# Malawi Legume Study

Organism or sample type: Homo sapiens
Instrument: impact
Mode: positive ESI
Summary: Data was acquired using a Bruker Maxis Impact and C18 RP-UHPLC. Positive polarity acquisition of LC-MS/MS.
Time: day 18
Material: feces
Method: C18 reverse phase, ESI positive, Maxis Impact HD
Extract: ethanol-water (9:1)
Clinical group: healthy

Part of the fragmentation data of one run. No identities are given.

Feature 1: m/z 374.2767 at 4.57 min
133.1012 (3.3) 145.1016 (5.3) 147.1169 (2.2) 159.1158 (4.1) 171.1165 (2.8)
185.1329 (3.4) 199.1481 (5.1) 213.1615 (5.7) 227.1413 (2.8) 227.1786 (4.1)
239.1802 (8.4) 240.1851 (2.8) 245.1539 (8.5) 254.2032 (4.9) 255.2097 (3.6)
273.1858 (4.1) 319.2415 (3.1) 337.2540 (6.7) 355.2637 (100.0) 356.2675 (30.6)
357.2717 (3.5) 374.2766 (9.1)

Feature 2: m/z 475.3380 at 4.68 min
119.0812 (14.2) 127.1112 (11.6) 137.0952 (8.1) 166.0847 (12.5) 168.9046 (7.0)
168.9451 (7.0) 183.0323 (8.1) 217.1247 (10.8) 227.1878 (7.8) 275.9472 (6.7)
293.9156 (8.1) 321.0340 (7.0) 346.3502 (9.3) 401.9949 (7.0) 424.9855 (7.6)
429.9550 (7.6) 438.1064 (8.7) 440.3659 (6.7) 460.8250 (7.8) 472.3578 (8.1)
473.2959 (11.9) 475.3374 (100.0)

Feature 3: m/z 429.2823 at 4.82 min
159.0795 (6.0) 160.9874 (6.0) 171.1163 (6.3) 182.0300 (5.1) 206.0983 (5.8)
217.1235 (5.6) 239.0147 (6.5) 240.0745 (5.1) 269.1058 (6.0) 305.2334 (7.9)
339.9715 (6.3) 342.0081 (6.0) 369.0927 (6.0) 371.2320 (5.3) 380.9041 (5.3)
387.2281 (7.0) 396.0191 (7.2) 398.1395 (6.0) 413.3055 (16.5) 414.3019 (6.7)
425.0557 (5.3) 429.2822 (100.0)

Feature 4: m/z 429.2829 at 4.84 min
133.0619 (11.7) 133.1048 (8.3) 137.0189 (6.4) 147.1151 (5.7) 158.9923 (7.1)
170.8997 (5.7) 183.0503 (6.4) 194.0669 (7.1) 227.1756 (10.3) 249.1711 (6.0)
253.1988 (5.7) 255.2053 (7.3) 282.9084 (6.0) 319.0767 (6.4) 320.0033 (8.3)
330.9185 (6.7) 354.0965 (9.9) 398.2909 (6.2) 411.2921 (7.6) 413.3103 (11.0)
427.3252 (6.7) 429.2841 (100.0)

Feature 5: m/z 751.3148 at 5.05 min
203.0432 (5.7) 230.8522 (5.0) 304.9135 (4.3) 353.9689 (4.3) 362.9654 (4.7)
366.3117 (4.7) 382.2808 (4.5) 437.1959 (100.0) 438.1276 (4.3) 438.1964 (21.7)
439.1562 (4.8) 439.1953 (14.0) 471.1101 (4.3) 512.9147 (4.3) 588.5934 (4.5)
606.1989 (4.3) 617.0197 (4.7) 620.5178 (5.0) 653.9453 (4.7) 656.9819 (6.7)
703.4543 (7.3) 707.9834 (4.5)

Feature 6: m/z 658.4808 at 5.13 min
117.0901 (100.0) 118.0934 (10.9) 173.1199 (16.9) 175.1343 (46.0) 227.0051 (5.8)
233.1760 (9.9) 234.1771 (5.8) 261.1324 (6.3) 278.9524 (5.8) 298.1660 (9.4)
299.1248 (8.0) 347.1605 (10.2) 349.2473 (9.4) 363.1853 (9.7) 398.8626 (6.1)
488.7939 (6.5) 499.3347 (6.3) 508.2379 (6.8) 536.2444 (6.1) 586.8656 (7.7)
640.2900 (6.1) 655.3530 (6.8)

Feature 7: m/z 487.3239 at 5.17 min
162.1128 (33.2) 231.1008 (10.8) 232.9014 (8.3) 238.9903 (8.6) 255.1077 (10.8)
312.1788 (12.0) 333.0929 (8.3) 334.2219 (12.6) 346.1370 (9.2) 392.0855 (8.3)
405.2638 (8.0) 418.0421 (8.3) 429.2058 (15.1) 448.2355 (8.0) 451.6512 (9.8)
452.2201 (8.6) 467.0402 (11.7) 467.2675 (8.3) 469.2219 (8.0) 469.9423 (8.6)
485.3058 (8.0) 487.3270 (100.0)

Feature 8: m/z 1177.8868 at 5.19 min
175.1488 (2.3) 275.1998 (2.5) 339.2680 (3.3) 357.2802 (100.0) 358.2834 (27.1)
359.2865 (3.6) 375.2904 (9.4) 393.3030 (2.0) 785.5950 (24.3) 786.5969 (11.8)
787.5992 (2.9)

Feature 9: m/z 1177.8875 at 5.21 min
195.1400 (2.3) 275.2006 (4.3) 339.2680 (4.5) 357.2798 (100.0) 358.2809 (24.5)
359.2857 (2.9) 375.2876 (12.4) 749.5693 (2.8) 785.5917 (39.3) 786.5996 (21.4)
787.5862 (4.3)

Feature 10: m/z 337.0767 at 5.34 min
122.0202 (63.9) 143.9250 (58.3) 170.0540 (77.8) 189.0458 (72.2) 192.9913 (91.7)
206.9252 (55.6) 216.0213 (100.0) 229.8914 (69.4) 234.0549 (83.3) 251.9181 (75.0)
257.1879 (72.2) 268.8559 (52.8) 274.1003 (50.0) 276.2406 (69.4) 281.9432 (88.9)
295.2025 (72.2) 298.0890 (72.2) 300.1205 (63.9) 303.2308 (77.8) 307.3618 (75.0)
311.1505 (58.3) 320.9606 (55.6)

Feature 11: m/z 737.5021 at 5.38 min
184.0738 (11.2) 260.8509 (7.7) 423.1890 (7.4) 423.9852 (7.9) 437.9540 (6.5)
454.0270 (6.5) 491.4788 (6.7) 508.0660 (6.9) 512.0538 (9.4) 526.8655 (6.9)
564.2692 (7.2) 575.5850 (7.7) 625.0141 (9.2) 652.8550 (7.7) 675.0287 (7.4)
682.9595 (7.4) 684.4006 (8.4) 697.1744 (6.5) 698.9803 (11.4) 702.9809 (8.4)
703.4638 (9.7) 737.5042 (100.0)

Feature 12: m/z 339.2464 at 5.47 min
100.9866 (4.1) 133.1046 (6.8) 151.0798 (7.2) 159.0070 (3.7) 161.0989 (4.8)
167.0276 (4.8) 189.0459 (3.5) 215.0205 (7.2) 220.0928 (5.8) 227.1039 (3.5)
232.9226 (5.2) 239.1321 (3.9) 243.1285 (4.3) 265.1417 (3.7) 280.9748 (6.2)
295.1378 (6.2) 296.9880 (3.5) 329.1756 (7.0) 337.0452 (7.2) 337.1056 (100.0)
337.1997 (4.6) 339.2492 (38.5)

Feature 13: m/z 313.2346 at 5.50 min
117.0716 (4.4) 137.1152 (3.2) 149.0585 (37.9) 149.0988 (3.7) 155.0009 (4.2)
171.1155 (3.3) 173.0068 (2.9) 201.9540 (3.7) 210.1329 (5.3) 213.0970 (3.4)
220.9081 (3.7) 227.1606 (3.3) 247.2085 (4.9) 250.0284 (4.7) 277.2145 (3.0)
279.2323 (3.2) 283.8667 (3.2) 293.2096 (8.2) 294.2040 (3.2) 311.2535 (3.0)
311.2809 (4.4) 313.2333 (100.0)

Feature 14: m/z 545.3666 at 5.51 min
172.9467 (8.3) 173.1049 (8.3) 177.9117 (9.8) 240.9811 (11.8) 259.9152 (7.1)
279.0544 (8.3) 305.1669 (8.6) 307.1441 (8.9) 362.0014 (8.0) 373.6882 (12.1)
379.9782 (8.3) 469.0998 (8.9) 492.0355 (8.0) 506.2533 (7.7) 506.3557 (7.4)
512.5673 (8.9) 513.0215 (7.7) 521.0378 (10.7) 521.1887 (12.1) 526.6611 (7.7)
542.2907 (8.9) 545.3692 (100.0)

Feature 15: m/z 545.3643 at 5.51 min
91.0542 (7.8) 195.0157 (6.9) 269.0028 (9.4) 286.9273 (6.9) 289.1007 (8.4)
299.9392 (8.8) 313.2201 (11.9) 338.1109 (7.5) 367.3389 (8.4) 368.1376 (10.3)
393.4130 (9.1) 401.0025 (8.8) 412.2826 (7.5) 424.7406 (7.2) 457.9948 (7.5)
484.2204 (7.2) 486.9753 (7.8) 488.2389 (13.4) 493.0157 (12.8) 511.0092 (7.2)
543.2856 (13.4) 545.3625 (100.0)

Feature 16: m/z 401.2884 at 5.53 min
91.0548 (4.7) 109.1064 (6.2) 115.9577 (4.4) 198.0128 (7.2) 202.1637 (3.6)
206.9285 (4.4) 244.2092 (3.1) 256.1361 (6.0) 271.8885 (3.1) 290.8598 (3.6)
312.0068 (4.2) 348.3089 (3.1) 352.1957 (4.1) 365.9337 (4.9) 379.7497 (3.4)
383.3383 (6.2) 384.3352 (4.1) 388.0136 (3.3) 399.1738 (3.4) 399.2534 (6.2)
399.3046 (10.1) 401.2883 (100.0)

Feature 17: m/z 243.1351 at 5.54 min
88.0394 (6.3) 111.0783 (6.0) 119.0480 (6.9) 137.1110 (6.0) 181.0742 (6.3)
189.9600 (9.0) 216.1281 (5.7) 230.0675 (8.1) 231.1017 (9.3) 234.9555 (6.3)
243.1352 (100.0)

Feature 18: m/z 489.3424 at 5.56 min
104.9926 (9.7) 151.9376 (8.7) 225.0887 (7.3) 227.1137 (8.3) 231.9942 (8.0)
305.3634 (12.0) 320.1411 (8.0) 377.2710 (15.3) 378.3253 (10.0) 388.9413 (8.0)
397.2874 (8.7) 402.9790 (7.7) 419.1801 (19.3) 433.0407 (8.0) 437.1928 (18.0)
439.1917 (13.3) 442.1894 (12.0) 444.5428 (13.0) 453.7345 (8.7) 486.2656 (8.0)
487.2933 (8.7) 489.3397 (100.0)

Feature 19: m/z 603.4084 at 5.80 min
85.0266 (8.4) 157.1134 (7.8) 184.0784 (10.4) 188.0981 (8.4) 198.0674 (9.1)
202.9538 (8.1) 203.0513 (10.7) 217.1159 (9.7) 220.1385 (8.1) 277.0732 (12.9)
289.1836 (7.8) 293.9707 (8.7) 297.1308 (11.0) 337.1684 (9.1) 342.8453 (10.0)
421.2772 (7.8) 441.2799 (7.8) 478.9757 (9.1) 498.1354 (8.1) 538.9239 (9.7)
557.2755 (7.8) 603.4113 (100.0)

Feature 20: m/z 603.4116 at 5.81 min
80.9501 (6.7) 164.1345 (5.8) 225.9832 (7.1) 234.9760 (6.2) 245.0171 (5.8)
256.2494 (7.9) 287.1433 (6.0) 336.1813 (6.0) 341.2969 (8.7) 406.1098 (6.0)
467.8014 (5.8) 490.5109 (6.0) 536.5312 (7.3) 539.2610 (9.6) 549.3078 (6.7)
557.2975 (10.6) 561.6290 (6.9) 599.8766 (6.7) 600.3725 (8.3) 600.6777 (5.8)
601.4043 (8.3) 603.4099 (100.0)

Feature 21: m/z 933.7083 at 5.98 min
243.0934 (4.7) 261.1010 (7.5) 319.1955 (5.8) 337.2059 (39.9) 338.2088 (8.5)
339.1910 (2.5) 343.2206 (8.2) 355.2174 (89.1) 356.2205 (19.2) 357.2167 (3.1)
359.2080 (2.6) 373.2270 (10.5) 631.4200 (2.4) 635.4583 (100.0) 636.4604 (34.4)
637.4629 (10.9)

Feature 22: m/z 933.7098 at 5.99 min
231.1749 (4.0) 261.1051 (10.7) 337.2079 (39.3) 338.2104 (14.9) 339.2129 (6.1)
343.2217 (9.4) 355.1787 (7.6) 355.2184 (100.0) 356.2222 (27.2) 373.1317 (3.8)
373.2313 (8.1) 465.2533 (4.1) 478.3075 (4.0) 631.4137 (7.6) 635.2158 (4.4)
635.4564 (83.5) 636.3857 (5.9) 636.4648 (24.0) 637.4567 (12.6) 723.4322 (4.0)
893.0410 (5.3) 917.2086 (4.0)

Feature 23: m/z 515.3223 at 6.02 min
130.0608 (3.5) 143.0681 (4.6) 154.0152 (4.6) 175.0813 (3.6) 180.0998 (4.4)
184.0701 (8.3) 193.0284 (5.7) 239.1059 (6.0) 255.0381 (5.9) 279.0778 (5.4)
313.2652 (3.5) 337.2103 (3.8) 341.3043 (7.8) 357.1707 (4.0) 389.7325 (3.6)
454.4242 (4.3) 482.9654 (4.1) 497.3403 (4.1) 501.2442 (3.8) 503.7648 (4.4)
513.2648 (4.4) 515.3214 (100.0)

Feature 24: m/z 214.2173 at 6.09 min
130.9306 (6.1) 131.9324 (6.7) 132.9335 (10.8) 144.9834 (7.0) 150.0785 (5.2)
173.9657 (7.0) 198.9376 (4.7) 214.2151 (100.0)

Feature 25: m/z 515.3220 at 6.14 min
90.0624 (4.7) 104.1047 (6.0) 105.1089 (4.2) 113.0010 (4.0) 133.1028 (4.7)
184.0753 (5.1) 193.1492 (4.0) 285.0698 (3.9) 289.1314 (3.9) 314.2788 (4.5)
378.9124 (5.6) 397.0193 (5.9) 413.1608 (4.7) 437.0017 (4.3) 450.5239 (4.2)
454.7040 (4.0) 458.1788 (5.6) 459.2348 (13.2) 483.2841 (4.3) 513.4022 (5.1)
513.8171 (4.7) 515.3232 (100.0)

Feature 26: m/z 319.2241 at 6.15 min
121.0624 (6.9) 204.8859 (5.5) 207.0531 (4.4) 212.8807 (4.7) 216.9937 (7.7)
217.0346 (6.0) 220.0247 (4.4) 225.0411 (8.2) 275.1530 (6.6) 310.1760 (5.8)
312.9794 (8.2) 317.1427 (4.9) 317.1782 (7.7) 319.2276 (100.0)

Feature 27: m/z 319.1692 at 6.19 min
81.0684 (7.1) 107.0728 (9.3) 112.9198 (6.0) 131.0014 (6.8) 135.0042 (7.9)
135.0826 (7.4) 136.9284 (7.9) 177.0156 (7.4) 213.9443 (8.5) 237.1133 (7.7)
238.0009 (8.2) 255.1397 (5.8) 260.0285 (9.9) 263.0797 (6.0) 284.0753 (8.5)
303.1681 (4.7) 303.1980 (5.5) 312.8948 (6.6) 316.0113 (5.8) 317.1534 (6.6)
317.1917 (6.0) 319.1691 (100.0)

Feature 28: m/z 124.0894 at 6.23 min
84.9590 (5.7) 109.0320 (7.5) 115.9612 (4.6) 116.9718 (4.8) 124.0866 (100.0)

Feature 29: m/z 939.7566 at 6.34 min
321.2124 (10.0) 339.2217 (48.8) 340.2258 (8.1) 345.2401 (17.1) 357.2329 (55.3)
358.2361 (12.3) 359.2352 (2.3) 375.2427 (24.0) 376.2470 (4.1) 639.4896 (100.0)
640.4922 (44.7) 641.4948 (8.5)

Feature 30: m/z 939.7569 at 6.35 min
321.2127 (6.3) 339.2206 (26.1) 340.2284 (8.0) 345.2393 (8.1) 357.2339 (32.8)
358.2352 (8.5) 375.2420 (16.1) 376.2464 (7.4) 639.4905 (100.0) 640.4904 (27.2)
641.4940 (11.2) 645.5083 (2.5)

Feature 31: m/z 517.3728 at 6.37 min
104.1077 (3.5) 124.9927 (2.4) 177.1079 (3.0) 184.0740 (6.6) 227.1047 (2.5)
231.1129 (2.8) 252.2676 (2.7) 259.7586 (2.7) 264.9531 (3.5) 296.1768 (2.5)
313.2722 (4.1) 335.2148 (2.9) 339.2192 (3.7) 364.2165 (2.5) 365.2030 (2.8)
435.0290 (4.4) 447.2009 (2.5) 459.2553 (3.7) 461.2570 (2.4) 473.3087 (3.0)
515.7835 (4.1) 517.3746 (100.0)

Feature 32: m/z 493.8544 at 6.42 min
86.0983 (10.4) 88.0237 (9.6) 95.0837 (7.6) 104.1035 (41.8) 125.0043 (16.1)
181.0079 (10.4) 184.0757 (100.0) 185.0807 (16.9) 187.1328 (11.2) 219.0757 (8.8)
265.1076 (7.6) 313.2727 (13.3) 354.3053 (8.0) 365.1189 (8.0) 367.2633 (9.6)
371.2186 (8.8) 398.1808 (9.6) 419.8308 (9.2) 433.2204 (9.2) 438.0792 (9.2)
473.1203 (8.0) 491.7828 (10.0)

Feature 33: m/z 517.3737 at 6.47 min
85.0291 (7.7) 100.0682 (7.4) 104.1050 (19.3) 117.9953 (7.1) 151.0850 (9.0)
184.0724 (9.0) 190.9012 (8.4) 243.0594 (9.0) 262.2419 (7.4) 336.6578 (13.2)
343.2379 (9.6) 371.1634 (14.1) 417.2327 (8.0) 459.2475 (7.7) 461.9948 (11.9)
467.2702 (7.1) 490.9779 (9.6) 498.3077 (7.4) 498.5496 (8.7) 514.3970 (7.7)
515.3495 (8.7) 517.3698 (100.0)

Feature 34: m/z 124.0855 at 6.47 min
84.9592 (8.8) 90.9506 (6.2) 99.9460 (6.5) 115.9617 (7.9) 116.9618 (5.6)
124.0874 (100.0)

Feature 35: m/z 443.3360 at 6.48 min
129.1044 (6.6) 133.0989 (5.4) 136.0735 (7.0) 142.9437 (10.6) 165.0525 (16.5)
182.0812 (12.0) 184.9424 (5.7) 196.0759 (5.4) 237.9505 (6.3) 255.0868 (6.6)
303.2057 (9.7) 323.2458 (5.4) 355.2138 (8.1) 373.1828 (6.8) 374.2474 (5.9)
407.4650 (6.3) 412.6795 (5.7) 423.3218 (5.9) 424.3559 (5.7) 434.7709 (7.2)
441.3387 (5.4) 443.3380 (100.0)

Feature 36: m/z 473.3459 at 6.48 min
117.0902 (11.3) 130.0482 (7.2) 165.0891 (6.4) 207.8659 (8.7) 215.1253 (6.1)
248.1418 (8.4) 263.0667 (6.1) 285.1216 (8.7) 298.2156 (5.8) 299.2675 (6.4)
308.1164 (6.1) 311.0028 (9.9) 314.1801 (6.4) 335.0257 (8.7) 337.2114 (7.0)
355.2155 (12.5) 373.2246 (16.8) 397.1277 (6.4) 456.7964 (8.1) 471.2814 (12.5)
471.3471 (6.4) 473.3482 (100.0)

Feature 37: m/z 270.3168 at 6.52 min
84.9582 (6.4) 85.0962 (5.3) 99.1131 (3.8) 113.1342 (4.7) 140.0772 (6.0)
147.0497 (7.0) 158.1079 (5.3) 163.1160 (5.1) 176.9992 (4.5) 203.0472 (3.6)
211.1028 (7.0) 213.1314 (6.0) 217.0810 (3.9) 223.1095 (4.9) 226.1085 (5.6)
229.2193 (3.2) 231.1274 (4.5) 247.9787 (3.0) 249.0129 (3.2) 270.3182 (100.0)

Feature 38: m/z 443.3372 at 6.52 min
138.0974 (3.7) 160.0074 (3.1) 165.0589 (3.1) 165.0912 (7.2) 182.0757 (4.0)
230.1623 (3.2) 232.9253 (4.0) 244.1385 (3.7) 279.2021 (3.2) 285.9579 (2.9)
296.9900 (5.1) 297.0957 (3.4) 299.2473 (3.7) 309.0673 (4.0) 309.2108 (3.7)
317.1997 (2.9) 319.0541 (4.3) 338.2720 (3.5) 393.3455 (5.1) 441.2783 (3.5)
441.3135 (4.3) 443.3351 (100.0)

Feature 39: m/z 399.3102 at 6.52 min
83.0859 (5.2) 85.0274 (12.3) 101.0721 (5.6) 166.0955 (4.7) 189.0483 (5.2)
201.8152 (6.0) 224.9435 (5.0) 247.9193 (5.6) 256.9072 (6.0) 257.2552 (6.2)
283.2689 (7.3) 286.1614 (8.0) 311.2035 (8.6) 313.9335 (4.5) 339.2105 (4.5)
341.2731 (9.3) 352.2233 (5.4) 359.2016 (5.0) 373.2161 (6.9) 378.0111 (9.1)
381.3072 (5.0) 399.3080 (100.0)

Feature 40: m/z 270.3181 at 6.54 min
83.0829 (6.9) 85.1000 (7.2) 97.1028 (6.9) 109.0966 (5.0) 126.0538 (7.2)
157.1038 (4.2) 163.0074 (5.3) 171.1035 (6.9) 173.0452 (11.9) 185.0798 (8.2)
200.1895 (5.6) 208.8851 (9.0) 231.9693 (6.9) 233.1333 (7.2) 235.1731 (5.8)
270.3185 (100.0)

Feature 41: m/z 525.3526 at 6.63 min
88.0409 (12.2) 99.0408 (4.8) 106.0335 (5.4) 106.0499 (7.2) 111.1216 (5.0)
117.0901 (8.5) 155.0079 (5.4) 157.1209 (5.0) 175.1297 (6.6) 258.1599 (4.8)
273.1804 (5.8) 298.0970 (6.2) 327.2013 (6.8) 341.3096 (39.5) 342.3148 (11.6)
357.2910 (6.0) 419.3053 (5.2) 488.0579 (5.8) 504.3683 (5.4) 522.3601 (10.8)
523.3615 (13.1) 525.3527 (100.0)

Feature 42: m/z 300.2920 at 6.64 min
85.1041 (12.2) 95.0850 (5.5) 129.0899 (4.9) 136.9203 (4.4) 145.0789 (4.0)
183.1473 (4.2) 185.0431 (4.0) 201.1663 (4.0) 205.1234 (4.2) 216.9675 (4.6)
239.2381 (5.8) 242.9512 (5.1) 250.8578 (6.2) 253.9428 (4.6) 262.2607 (4.2)
281.2463 (4.2) 282.2378 (5.8) 283.2655 (17.7) 284.2980 (5.8) 298.2315 (5.1)
298.3437 (4.9) 300.2929 (100.0)

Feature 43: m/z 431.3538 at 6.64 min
83.0852 (6.5) 123.1141 (6.3) 124.0782 (5.5) 136.0728 (6.5) 151.0733 (100.0)
152.0784 (8.4) 156.0654 (5.7) 156.9967 (7.1) 190.1317 (5.5) 191.1075 (15.1)
203.0938 (6.7) 205.1168 (6.3) 221.1162 (5.3) 231.1398 (8.2) 275.2086 (6.7)
337.1399 (6.3) 337.2025 (8.6) 358.1386 (6.3) 388.0672 (5.9) 429.2754 (15.6)
429.3596 (5.9) 431.3589 (81.5)

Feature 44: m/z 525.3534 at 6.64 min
88.0386 (7.3) 98.9847 (3.4) 111.0802 (3.3) 133.0925 (4.8) 158.0695 (3.6)
173.0280 (4.6) 175.1363 (4.8) 203.1149 (4.9) 235.1314 (5.2) 238.9222 (3.3)
245.0501 (3.2) 302.0909 (3.2) 307.1101 (6.0) 317.0838 (3.3) 341.2915 (4.5)
342.3091 (3.2) 354.3086 (4.2) 444.2361 (3.7) 508.2706 (3.3) 508.3132 (3.6)
522.3503 (6.9) 525.3549 (100.0)

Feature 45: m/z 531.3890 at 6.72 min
87.0406 (3.5) 125.0326 (2.8) 172.1186 (3.5) 176.0295 (2.6) 201.9237 (3.5)
240.1418 (3.8) 242.2859 (2.8) 257.0540 (2.7) 266.9501 (2.8) 276.0927 (3.0)
326.9007 (4.0) 337.1971 (4.5) 359.2465 (2.7) 378.2284 (5.1) 397.7672 (2.8)
416.1783 (2.9) 446.2307 (3.4) 469.1601 (2.7) 491.7905 (4.0) 521.2662 (2.9)
523.2436 (3.0) 531.3909 (100.0)

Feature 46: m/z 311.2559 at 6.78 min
95.0854 (7.9) 124.0404 (7.2) 126.0930 (5.3) 149.0666 (10.1) 167.1396 (5.3)
211.1067 (5.7) 258.0552 (11.6) 267.1454 (6.6) 271.2726 (7.9) 311.2560 (100.0)

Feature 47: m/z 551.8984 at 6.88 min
117.0639 (30.4) 144.1007 (47.8) 175.1325 (56.5) 186.1223 (100.0) 204.0597 (30.4)
215.1491 (34.8) 228.9770 (37.7) 232.1290 (37.7) 232.9981 (33.3) 249.1091 (37.7)
291.2268 (37.7) 311.2454 (31.9) 323.2666 (39.1) 331.2334 (34.8) 356.2030 (31.9)
389.1249 (36.2) 425.8737 (31.9) 429.2163 (34.8) 485.3599 (33.3) 499.0111 (39.1)
503.2802 (31.9) 535.3716 (37.7)

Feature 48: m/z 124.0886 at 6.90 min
84.9559 (3.3) 107.0602 (3.7) 124.0866 (100.0)

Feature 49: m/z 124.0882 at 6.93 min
91.9203 (7.2) 99.9488 (3.3) 107.0585 (4.9) 124.0878 (100.0)

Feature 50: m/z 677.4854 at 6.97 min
101.0718 (6.6) 184.0597 (5.8) 187.0397 (6.4) 254.2860 (6.1) 263.1079 (7.2)
268.0373 (9.1) 269.0012 (7.2) 271.1128 (6.6) 281.1472 (6.4) 338.1012 (6.4)
365.1463 (6.1) 427.3016 (9.4) 483.2669 (6.4) 488.8085 (6.4) 515.4345 (8.0)
530.1478 (6.6) 539.5267 (8.8) 629.9659 (6.1) 674.5308 (8.3) 675.2524 (6.6)
675.4013 (6.6) 677.4821 (100.0)

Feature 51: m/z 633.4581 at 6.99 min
233.9271 (4.0) 239.1481 (4.4) 245.0163 (3.4) 315.9484 (3.3) 332.0590 (4.4)
352.0728 (4.6) 365.1331 (3.4) 389.2679 (3.4) 395.1669 (3.6) 406.1473 (3.4)
428.9535 (4.6) 464.1914 (4.2) 475.1257 (3.3) 501.1781 (3.4) 519.2668 (3.3)
573.8947 (9.6) 575.2833 (3.3) 606.2911 (3.1) 631.3351 (3.6) 633.4603 (100.0)

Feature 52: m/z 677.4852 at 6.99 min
153.0447 (9.5) 193.0840 (7.5) 263.0840 (8.1) 290.9731 (6.9) 312.3058 (6.1)
337.1082 (5.8) 339.0516 (8.4) 367.2354 (5.8) 383.1585 (11.0) 412.1851 (6.6)
424.7751 (11.0) 485.9705 (6.9) 536.4879 (5.8) 537.4982 (7.8) 537.5775 (6.9)
548.9885 (9.0) 562.0190 (6.1) 591.4111 (8.1) 617.1935 (6.1) 620.9910 (5.8)
645.3715 (6.9) 677.4819 (100.0)

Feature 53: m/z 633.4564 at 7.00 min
147.0308 (6.2) 155.0718 (6.4) 172.9897 (5.1) 189.0898 (4.6) 191.1039 (6.8)
197.0754 (4.6) 274.1037 (4.8) 313.2828 (5.3) 320.9833 (4.4) 385.2219 (5.9)
428.8780 (4.4) 463.1884 (4.4) 489.2502 (4.6) 494.8764 (4.4) 501.4687 (9.7)
519.2563 (4.6) 536.2330 (5.5) 550.1697 (4.4) 560.1702 (6.4) 569.0521 (4.6)
630.3962 (4.8) 633.4576 (100.0)

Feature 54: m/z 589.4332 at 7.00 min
133.0869 (6.3) 190.1682 (7.5) 198.9724 (6.9) 217.0864 (6.9) 253.1341 (6.9)
289.0823 (6.3) 292.8457 (9.6) 343.1671 (25.1) 344.1727 (9.0) 350.9326 (6.6)
372.2629 (10.2) 377.1416 (7.8) 384.9941 (6.9) 461.8022 (6.3) 462.2455 (6.9)
464.2112 (5.7) 489.2510 (6.0) 521.9318 (5.7) 544.0875 (7.2) 551.2271 (7.5)
587.8183 (5.7) 589.4326 (100.0)

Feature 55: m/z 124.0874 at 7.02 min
123.0898 (18.0) 123.7656 (4.9) 123.9749 (6.2) 124.0855 (100.0) 124.2833 (3.4)
124.5070 (8.3)

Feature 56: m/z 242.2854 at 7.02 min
155.0731 (6.3) 162.1145 (14.1) 176.0324 (6.9) 177.9708 (6.0) 215.0793 (5.1)
218.9729 (6.3) 224.1591 (5.7) 225.1492 (7.5) 242.2867 (100.0)

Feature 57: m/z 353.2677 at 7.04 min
80.9445 (4.4) 85.0464 (3.1) 86.0948 (3.9) 90.0569 (3.6) 90.9761 (3.3)
101.0456 (4.2) 113.0255 (3.8) 124.0846 (4.1) 147.0854 (4.7) 190.9644 (3.6)
225.2495 (2.8) 282.9395 (3.6) 283.1463 (4.5) 288.9360 (2.8) 319.2514 (3.9)
331.3048 (24.1) 332.2673 (3.4) 338.3434 (14.2) 349.3162 (6.4) 351.1713 (3.6)
351.2369 (6.1) 353.2693 (100.0)

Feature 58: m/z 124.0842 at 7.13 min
74.9354 (3.5) 83.0634 (4.0) 102.9721 (3.6) 124.0869 (100.0)

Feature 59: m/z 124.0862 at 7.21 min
107.0629 (3.9) 124.0859 (100.0)

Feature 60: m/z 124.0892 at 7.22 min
123.0464 (3.9) 123.0925 (15.4) 123.1258 (3.2) 123.9602 (2.4) 124.0359 (5.0)
124.0570 (5.3) 124.0871 (100.0)
